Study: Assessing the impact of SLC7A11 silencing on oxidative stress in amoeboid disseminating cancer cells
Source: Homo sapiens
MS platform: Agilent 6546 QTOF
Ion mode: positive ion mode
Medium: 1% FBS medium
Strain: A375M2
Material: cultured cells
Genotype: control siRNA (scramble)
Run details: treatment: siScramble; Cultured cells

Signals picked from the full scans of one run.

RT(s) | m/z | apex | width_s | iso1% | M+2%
35 | 1512.582 | 2.6e3 | 5 | - | -
35 | 589.820 | 2.6e3 | 14 | - | -
36 | 402.859 | 5.4e3 | 19 | - | -
36 | 964.706 | 4.7e3 | 16 | - | -
36 | 127.072 | 3.9e3 | 14 | - | -
36 | 765.779 | 3.8e3 | 9 | - | -
36 | 589.811 | 3.3e3 | 51 | - | -
36 | 1162.641 | 3.1e3 | 22 | - | -
36 | 1162.651 | 2.9e3 | 48 | - | -
37 | 567.851 | 5.4e3 | 7 | - | -
37 | 1154.672 | 4.3e3 | 22 | - | -
37 | 1336.633 | 3.1e3 | 26 | - | -
37 | 980.674 | 2.8e3 | 64 | - | -
37 | 1117.707 | 2.8e3 | 24 | - | -
38 | 100.075 | 6.0e3 | 39 | - | -
38 | 414.851 | 4.8e3 | 7 | - | -
38 | 788.742 | 4.4e3 | 38 | - | -
38 | 942.743 | 4.4e3 | 8 | - | -
38 | 302.897 | 4.3e3 | 8 | - | -
38 | 295.905 | 3.8e3 | 23 | - | -
38 | 1316.620 | 3.3e3 | 14 | - | -
38 | 237.220 | 3.3e3 | 19 | - | -
38 | 187.955 | 3.0e3 | 5 | - | -
38 | 195.944 | 2.6e3 | 14 | - | -
39 | 1316.632 | 4.5e3 | 31 | - | -
39 | 779.756 | 4.0e3 | 8 | - | -
39 | 596.824 | 3.4e3 | 12 | - | -
39 | 497.838 | 2.9e3 | 6 | - | -
39 | 1506.569 | 2.7e3 | 36 | - | -
39 | 928.742 | 2.6e3 | 18 | - | -
39 | 1117.693 | 2.6e3 | 23 | - | -
40 | 1138.689 | 5.8e3 | 15 | - | -
40 | 340.870 | 4.8e3 | 25 | - | -
40 | 1276.720 | 4.6e3 | 8 | - | -
40 | 1254.746 | 4.1e3 | 9 | - | -
40 | 1147.642 | 3.4e3 | 30 | - | -
40 | 1644.585 | 3.2e3 | 22 | - | -
40 | 178.949 | 3.1e3 | 17 | - | -
40 | 1156.635 | 2.9e3 | 39 | - | -
41 | 1330.613 | 4.6e3 | 23 | - | -
41 | 1278.686 | 4.4e3 | 35 | - | -
41 | 1140.664 | 4.4e3 | 16 | - | -
41 | 1470.607 | 3.7e3 | 13 | - | -
41 | 1332.601 | 3.1e3 | 43 | - | -
41 | 401.851 | 2.9e3 | 8 | - | -
41 | 1454.671 | 2.8e3 | 22 | - | -
41 | 502.822 | 2.6e3 | 23 | - | -
42 | 1254.728 | 6.6e3 | 33 | - | -
42 | 568.846 | 5.8e3 | 36 | - | -
42 | 1492.592 | 4.6e3 | 15 | - | -
42 | 1468.614 | 4.5e3 | 10 | - | -
42 | 948.751 | 3.8e3 | 11 | - | -
42 | 750.821 | 3.7e3 | 10 | - | -
42 | 1316.646 | 3.5e3 | 13 | - | -
42 | 1454.657 | 3.3e3 | 39 | - | -
42 | 1338.613 | 2.7e3 | 37 | - | -
42 | 483.848 | 2.7e3 | 10 | - | -
42 | 926.787 | 2.6e3 | 9 | - | -
43 | 1109.688 | 5.2e3 | 10 | - | -
43 | 757.759 | 4.7e3 | 9 | - | -
43 | 1232.754 | 4.6e3 | 10 | - | -
43 | 1300.667 | 4.4e3 | 21 | - | -
43 | 408.852 | 3.9e3 | 54 | - | -
43 | 955.712 | 3.8e3 | 30 | - | -
43 | 1118.722 | 3.6e3 | 9 | - | -
43 | 795.726 | 3.6e3 | 15 | - | -
43 | 387.833 | 3.5e3 | 16 | - | -
43 | 1430.676 | 3.4e3 | 10 | - | -
43 | 533.410 | 3.3e3 | 21 | - | -
43 | 1476.618 | 2.9e3 | 27 | - | -
43 | 744.806 | 2.9e3 | 25 | - | -
43 | 1116.747 | 2.9e3 | 8 | - | -
43 | 1470.613 | 2.8e3 | 23 | - | -
43 | 1474.640 | 2.7e3 | 33 | - | -
44 | 1270.691 | 6.8e3 | 32 | - | -
44 | 1294.654 | 6.1e3 | 23 | - | -
44 | 795.716 | 5.8e3 | 44 | - | -
44 | 490.840 | 5.2e3 | 19 | - | -
44 | 1056.776 | 5.1e3 | 10 | - | -
44 | 1100.769 | 5.0e3 | 10 | - | -
44 | 1124.702 | 3.9e3 | 44 | - | -
44 | 574.855 | 3.6e3 | 23 | - | -
44 | 752.774 | 3.1e3 | 14 | - | -
44 | 1104.705 | 2.9e3 | 21 | - | -
44 | 1668.565 | 2.8e3 | 42 | - | -
45 | 1308.640 | 5.3e3 | 38 | - | -
45 | 109.004 | 4.9e3 | 32 | - | -
45 | 1468.660 | 4.4e3 | 22 | - | -
45 | 1490.609 | 4.3e3 | 35 | 40 | -
45 | 551.868 | 4.3e3 | 49 | - | -
45 | 924.006 | 3.4e3 | 19 | - | -
45 | 375.918 | 2.9e3 | 33 | - | -
45 | 1666.573 | 2.7e3 | 14 | - | -
45 | 1446.642 | 2.7e3 | 26 | - | -
46 | 160.964 | 6.1e3 | 28 | - | -
46 | 880.822 | 5.8e3 | 28 | - | -
46 | 1056.785 | 4.7e3 | 32 | - | -
46 | 757.782 | 4.2e3 | 9 | - | -
46 | 1298.677 | 4.1e3 | 22 | - | -
46 | 772.768 | 3.4e3 | 8 | - | -
46 | 1232.742 | 3.3e3 | 34 | - | -
46 | 1131.682 | 3.1e3 | 12 | - | -
46 | 551.881 | 3.1e3 | 20 | - | -
46 | 933.745 | 2.8e3 | 19 | - | -
46 | 1650.605 | 2.7e3 | 27 | - | -
47 | 1102.736 | 7.1e3 | 10 | - | -
47 | 1490.638 | 3.6e3 | 26 | - | -
47 | 1668.547 | 3.2e3 | 24 | - | -
47 | 128.070 | 3.1e3 | 48 | - | -
48 | 948.741 | 5.0e3 | 47 | - | -
48 | 338.882 | 4.3e3 | 53 | - | -
48 | 942.751 | 4.0e3 | 36 | - | -
48 | 779.749 | 4.0e3 | 20 | - | -
48 | 1454.640 | 3.5e3 | 25 | - | -
48 | 1131.667 | 3.1e3 | 17 | - | -
48 | 955.724 | 3.0e3 | 12 | - | -
48 | 200.956 | 3.0e3 | 56 | - | -
49 | 178.975 | 7.0e3 | 36 | - | -
49 | 619.754 | 5.9e3 | 60 | - | -
49 | 1452.667 | 4.8e3 | 27 | - | -
49 | 971.677 | 4.2e3 | 29 | - | -
49 | 1056.795 | 3.4e3 | 16 | - | -
49 | 1294.680 | 3.0e3 | 23 | - | -
49 | 1452.694 | 2.9e3 | 23 | - | -
50 | 757.772 | 6.4e3 | 28 | - | -
50 | 933.732 | 4.3e3 | 16 | - | -
50 | 1109.697 | 4.3e3 | 30 | - | -
50 | 1102.754 | 4.1e3 | 7 | - | -
50 | 570.836 | 3.9e3 | 40 | - | -
50 | 1476.636 | 3.3e3 | 15 | - | -
50 | 1080.777 | 2.7e3 | 34 | - | -
51 | 1122.726 | 5.8e3 | 50 | - | -
51 | 200.093 | 4.1e3 | 28 | - | -
51 | 1430.700 | 3.5e3 | 32 | - | -
51 | 401.850 | 3.4e3 | 47 | - | -
51 | 104.940 | 2.8e3 | 31 | - | -
52 | 567.846 | 6.2e3 | 46 | - | -
52 | 918.793 | 4.7e3 | 12 | - | -
52 | 1490.620 | 4.4e3 | 46 | - | -
52 | 1492.604 | 3.3e3 | 30 | - | -
52 | 1278.666 | 3.2e3 | 19 | - | -
52 | 105.953 | 3.1e3 | 40 | - | -
52 | 1682.547 | 2.9e3 | 17 | - | -
52 | 1628.648 | 2.9e3 | 22 | - | -
52 | 1644.610 | 2.6e3 | 35 | - | -
53 | 1468.637 | 6.9e3 | 36 | - | -
53 | 1298.687 | 4.8e3 | 41 | - | -
53 | 1140.671 | 4.7e3 | 43 | - | -
53 | 1109.710 | 3.7e3 | 15 | - | -
53 | 1330.640 | 3.5e3 | 10 | - | -
53 | 971.683 | 3.4e3 | 35 | - | -
53 | 405.859 | 3.2e3 | 20 | - | -
53 | 1644.599 | 2.8e3 | 26 | - | -
53 | 1147.654 | 2.7e3 | 36 | - | -
54 | 110.939 | 5.3e3 | 41 | - | -
54 | 1314.631 | 4.0e3 | 10 | - | -
54 | 1430.689 | 3.8e3 | 29 | - | -
54 | 1109.679 | 3.6e3 | 8 | - | -
54 | 110.059 | 3.4e3 | 44 | - | -
54 | 765.775 | 2.9e3 | 14 | - | -
54 | 302.897 | 2.7e3 | 14 | - | -
55 | 1666.583 | 3.8e3 | 33 | - | -
55 | 398.887 | 3.1e3 | 8 | - | -
55 | 401.854 | 2.9e3 | 14 | - | -
55 | 236.148 | 2.8e3 | 27 | - | -
56 | 1506.586 | 3.9e3 | 27 | - | -
56 | 396.913 | 3.1e3 | 9 | - | -
56 | 114.054 | 3.1e3 | 31 | - | -
56 | 566.893 | 3.1e3 | 31 | - | -
56 | 1492.612 | 2.6e3 | 29 | - | -
57 | 1314.653 | 6.2e3 | 48 | 24 | 27
57 | 603.787 | 6.0e3 | 63 | - | -
57 | 1122.738 | 5.2e3 | 10 | - | -
57 | 1308.658 | 3.9e3 | 9 | - | -
57 | 497.834 | 3.9e3 | 55 | - | -
57 | 1484.602 | 3.9e3 | 33 | - | -
57 | 1474.651 | 3.6e3 | 32 | - | -
57 | 1512.597 | 3.4e3 | 45 | - | -
57 | 1131.673 | 3.2e3 | 15 | - | -
57 | 377.895 | 2.8e3 | 38 | - | -
57 | 1476.643 | 2.7e3 | 34 | - | -
57 | 1682.554 | 2.6e3 | 34 | - | -
58 | 354.859 | 5.1e3 | 80 | - | -
58 | 1154.663 | 4.7e3 | 21 | - | -
58 | 372.884 | 3.6e3 | 11 | - | -
58 | 112.955 | 3.1e3 | 41 | - | -
58 | 779.760 | 2.8e3 | 6 | - | -
58 | 1320.666 | 2.7e3 | 64 | - | -
58 | 1336.657 | 2.7e3 | 19 | - | -
59 | 946.764 | 6.4e3 | 62 | - | -
59 | 1270.701 | 6.0e3 | 15 | - | -
59 | 1330.620 | 4.8e3 | 43 | - | -
59 | 1160.667 | 3.8e3 | 35 | - | -
59 | 340.871 | 2.9e3 | 68 | - | -
59 | 612.778 | 2.8e3 | 21 | - | -
59 | 590.830 | 2.8e3 | 33 | - | -
59 | 788.732 | 2.7e3 | 12 | - | -
60 | 926.777 | 4.7e3 | 26 | - | -
60 | 1314.684 | 3.0e3 | 23 | - | -
60 | 1470.627 | 2.7e3 | 31 | - | -
61 | 1298.697 | 4.7e3 | 36 | - | -
61 | 1452.675 | 4.2e3 | 27 | - | -
61 | 1336.642 | 4.1e3 | 50 | - | -
61 | 594.852 | 3.6e3 | 8 | - | -
61 | 1476.623 | 3.5e3 | 6 | - | -
61 | 1118.720 | 3.4e3 | 15 | - | -
61 | 589.821 | 2.8e3 | 15 | - | -
62 | 394.840 | 3.5e3 | 10 | - | -
62 | 199.955 | 3.3e3 | 42 | - | -
62 | 376.923 | 3.1e3 | 10 | - | -
62 | 1276.681 | 2.9e3 | 9 | - | -
62 | 880.832 | 2.9e3 | 14 | - | -
63 | 140.957 | 4.3e3 | 25 | - | -
63 | 766.790 | 4.0e3 | 44 | - | -
63 | 420.088 | 3.5e3 | 41 | - | -
63 | 1294.668 | 3.1e3 | 26 | - | -
63 | 1484.619 | 2.9e3 | 33 | - | -
63 | 1474.666 | 2.9e3 | 30 | - | -
64 | 392.883 | 6.8e3 | 67 | - | -
64 | 130.948 | 3.4e3 | 32 | - | -
65 | 596.815 | 5.3e3 | 36 | - | -
65 | 779.750 | 4.1e3 | 23 | - | -
65 | 1140.681 | 3.4e3 | 37 | - | -
65 | 1144.693 | 3.0e3 | 30 | - | -
65 | 765.790 | 2.8e3 | 41 | - | -
66 | 1078.780 | 6.2e3 | 9 | - | -
66 | 181.930 | 6.1e3 | 114 | - | -
66 | 1154.655 | 5.1e3 | 57 | - | -
66 | 728.841 | 2.9e3 | 13 | - | -
66 | 968.756 | 2.7e3 | 25 | - | -
67 | 1336.628 | 3.9e3 | 21 | - | -
67 | 550.897 | 3.3e3 | 5 | - | -
67 | 1528.566 | 3.1e3 | 48 | - | -
67 | 1512.614 | 2.8e3 | 32 | - | -
67 | 941.741 | 2.7e3 | 54 | - | -
68 | 182.927 | 6.4e3 | 64 | - | -
68 | 964.693 | 3.9e3 | 16 | - | -
68 | 1308.664 | 3.0e3 | 23 | - | -
69 | 508.000 | 5.1e3 | 32 | - | -
69 | 704.861 | 3.8e3 | 11 | - | -
69 | 127.073 | 2.8e3 | 9 | - | -
69 | 1146.687 | 2.7e3 | 19 | - | -
70 | 904.788 | 5.0e3 | 13 | - | -
70 | 1316.645 | 4.0e3 | 38 | - | -
70 | 432.820 | 4.0e3 | 6 | - | -
70 | 401.863 | 3.5e3 | 29 | - | -
70 | 924.018 | 3.4e3 | 34 | - | -
70 | 1122.743 | 3.4e3 | 13 | - | -
70 | 1182.656 | 2.7e3 | 21 | - | -
71 | 984.722 | 3.6e3 | 12 | - | -
71 | 104.106 | 3.3e3 | 14 | - | -
71 | 924.810 | 2.9e3 | 8 | - | -
71 | 1484.599 | 2.8e3 | 19 | - | -
72 | 162.919 | 3.6e3 | 57 | - | -
72 | 376.918 | 3.1e3 | 25 | - | -
73 | 632.794 | 3.9e3 | 7 | - | -
73 | 1132.694 | 3.4e3 | 11 | - | -
73 | 490.842 | 3.3e3 | 36 | - | -
73 | 1176.639 | 2.8e3 | 30 | - | -
73 | 302.900 | 2.7e3 | 15 | - | -
74 | 1160.688 | 3.9e3 | 21 | - | -
74 | 358.893 | 3.0e3 | 39 | - | -
74 | 1506.588 | 3.0e3 | 49 | - | -
74 | 1276.724 | 2.7e3 | 5 | - | -
75 | 924.009 | 3.3e3 | 32 | - | -
75 | 968.742 | 3.3e3 | 50 | - | -
75 | 1316.654 | 2.8e3 | 18 | - | -
75 | 1118.708 | 2.8e3 | 25 | - | -
75 | 814.764 | 2.7e3 | 21 | - | -
76 | 200.900 | 5.8e3 | 76 | - | -
76 | 120.953 | 5.4e3 | 58 | - | -
76 | 332.830 | 2.9e3 | 67 | - | -
77 | 394.872 | 6.6e3 | 54 | - | -
77 | 1138.709 | 6.3e3 | 20 | - | -
77 | 942.732 | 5.2e3 | 24 | - | -
77 | 198.911 | 4.2e3 | 6 | - | -
77 | 180.939 | 4.1e3 | 132 | - | -
77 | 612.778 | 3.8e3 | 24 | - | -
77 | 567.847 | 3.5e3 | 24 | - | -
77 | 1308.642 | 3.2e3 | 16 | - | -
77 | 1352.597 | 3.2e3 | 52 | - | -
77 | 314.877 | 3.0e3 | 15 | - | -
77 | 1352.612 | 2.9e3 | 46 | - | -
77 | 922.067 | 2.6e3 | 82 | - | -
77 | 779.759 | 2.6e3 | 24 | - | -
78 | 108.044 | 4.1e3 | 69 | - | -
78 | 589.816 | 2.7e3 | 36 | - | -
79 | 1176.636 | 4.3e3 | 34 | - | -
79 | 1102.727 | 3.5e3 | 14 | - | -
79 | 726.857 | 3.2e3 | 10 | - | -
79 | 229.096 | 3.2e3 | 25 | - | -
80 | 220.944 | 5.0e3 | 32 | - | -
80 | 302.895 | 4.3e3 | 7 | - | -
80 | 1314.667 | 3.9e3 | 21 | - | -
81 | 427.826 | 5.8e3 | 94 | - | -
81 | 1160.673 | 5.1e3 | 56 | - | -
81 | 122.054 | 4.3e3 | 42 | - | -
81 | 398.888 | 3.9e3 | 4 | - | -
81 | 545.947 | 3.3e3 | 17 | - | -
81 | 968.751 | 3.1e3 | 31 | - | -
81 | 1198.615 | 3.0e3 | 41 | - | -
81 | 1000.688 | 2.9e3 | 13 | - | -
81 | 1512.612 | 2.6e3 | 23 | - | -
82 | 1144.709 | 3.5e3 | 40 | - | -
82 | 1358.603 | 2.6e3 | 23 | - | -
83 | 795.716 | 3.8e3 | 13 | - | -
83 | 1094.737 | 3.5e3 | 8 | - | -
83 | 401.865 | 3.3e3 | 40 | - | -
83 | 516.807 | 3.3e3 | 42 | - | -
83 | 160.964 | 3.2e3 | 51 | - | -
83 | 619.763 | 2.8e3 | 9 | - | -
84 | 1100.745 | 4.8e3 | 18 | - | -
84 | 1000.675 | 4.6e3 | 45 | - | -
84 | 984.709 | 4.4e3 | 35 | - | -
84 | 376.841 | 3.6e3 | 40 | - | -
84 | 1292.688 | 3.6e3 | 5 | - | -
84 | 1490.603 | 3.0e3 | 10 | - | -
85 | 792.782 | 4.4e3 | 60 | - | -
85 | 1154.676 | 3.3e3 | 23 | - | -
85 | 795.726 | 3.2e3 | 32 | - | -
85 | 1176.649 | 3.1e3 | 19 | - | -
86 | 808.758 | 5.8e3 | 24 | - | -
86 | 792.793 | 4.3e3 | 17 | - | -
86 | 596.818 | 4.2e3 | 26 | - | -
86 | 772.777 | 3.5e3 | 28 | - | -
86 | 1006.686 | 3.4e3 | 21 | - | -
86 | 508.820 | 3.4e3 | 12 | - | -
86 | 846.692 | 3.0e3 | 32 | - | -
87 | 962.743 | 5.5e3 | 6 | - | -
87 | 236.909 | 4.4e3 | 15 | - | -
87 | 824.711 | 4.2e3 | 29 | - | -
87 | 918.779 | 3.4e3 | 8 | - | -
87 | 596.799 | 3.2e3 | 30 | - | -
87 | 924.005 | 3.0e3 | 40 | - | -
87 | 648.757 | 2.8e3 | 17 | - | -
88 | 136.061 | 7.0e3 | 43 | - | -
88 | 984.708 | 5.7e3 | 32 | - | -
88 | 1182.655 | 3.2e3 | 41 | - | -
88 | 396.912 | 3.2e3 | 24 | - | -
88 | 1140.664 | 2.8e3 | 13 | - | -
88 | 402.854 | 2.6e3 | 9 | - | -
89 | 1132.676 | 3.5e3 | 13 | - | -
89 | 221.956 | 3.1e3 | 50 | - | -
89 | 926.764 | 2.8e3 | 26 | - | -
89 | 1122.747 | 2.8e3 | 16 | - | -
89 | 1154.642 | 2.7e3 | 8 | - | -
90 | 964.718 | 3.3e3 | 56 | - | -
90 | 792.772 | 3.3e3 | 13 | - | -
90 | 306.889 | 3.1e3 | 34 | - | -
90 | 1276.723 | 2.6e3 | 19 | - | -
91 | 198.917 | 6.8e3 | 109 | - | -
91 | 233.890 | 3.8e3 | 25 | - | -
91 | 994.660 | 3.5e3 | 57 | - | -
91 | 780.773 | 3.0e3 | 11 | - | -
92 | 413.855 | 4.3e3 | 9 | - | -
92 | 654.774 | 4.0e3 | 24 | - | -
92 | 748.841 | 2.9e3 | 9 | - | -
93 | 818.698 | 4.4e3 | 31 | - | -
93 | 616.808 | 3.1e3 | 10 | - | -
93 | 1154.665 | 2.8e3 | 49 | - | -
94 | 123.055 | 4.8e3 | 17 | - | -
94 | 545.948 | 2.7e3 | 42 | - | -
94 | 824.731 | 2.7e3 | 20 | - | -
94 | 641.736 | 2.6e3 | 52 | - | -
95 | 956.715 | 5.7e3 | 31 | - | -
95 | 616.822 | 4.8e3 | 79 | - | -
95 | 1006.692 | 3.2e3 | 54 | - | -
95 | 436.824 | 2.8e3 | 8 | - | -
96 | 394.839 | 5.0e3 | 5 | - | -
96 | 552.875 | 2.7e3 | 11 | - | -
97 | 178.897 | 4.4e3 | 119 | - | -
97 | 1022.666 | 3.4e3 | 18 | - | -
98 | 642.741 | 3.5e3 | 6 | - | -
98 | 1016.643 | 3.1e3 | 90 | - | -
99 | 978.709 | 4.1e3 | 27 | - | -
99 | 218.949 | 3.4e3 | 49 | - | -
99 | 810.721 | 2.9e3 | 43 | - | -
99 | 1100.750 | 2.6e3 | 10 | - | -
100 | 418.867 | 5.7e3 | 10 | - | -
100 | 956.730 | 4.5e3 | 15 | - | -
101 | 594.852 | 4.5e3 | 10 | - | -
101 | 121.058 | 4.5e3 | 90 | - | -
101 | 638.808 | 3.2e3 | 23 | - | -
101 | 316.853 | 3.1e3 | 10 | - | -
101 | 449.808 | 3.1e3 | 57 | - | -
102 | 616.813 | 4.6e3 | 6 | - | -
102 | 240.967 | 3.0e3 | 68 | - | -
102 | 1006.699 | 3.0e3 | 19 | - | -
102 | 918.776 | 3.0e3 | 27 | - | -
103 | 808.748 | 6.3e3 | 38 | - | -
103 | 764.800 | 5.5e3 | 8 | - | -
103 | 162.919 | 3.8e3 | 49 | - | -
103 | 436.830 | 2.9e3 | 25 | - | -
104 | 340.847 | 3.4e3 | 24 | - | -
104 | 510.825 | 3.4e3 | 17 | - | -
104 | 804.716 | 3.2e3 | 53 | - | -
104 | 302.901 | 3.1e3 | 8 | - | -
104 | 1198.621 | 2.7e3 | 25 | - | -
105 | 748.831 | 3.9e3 | 4 | - | -
106 | 962.739 | 4.5e3 | 12 | - | -
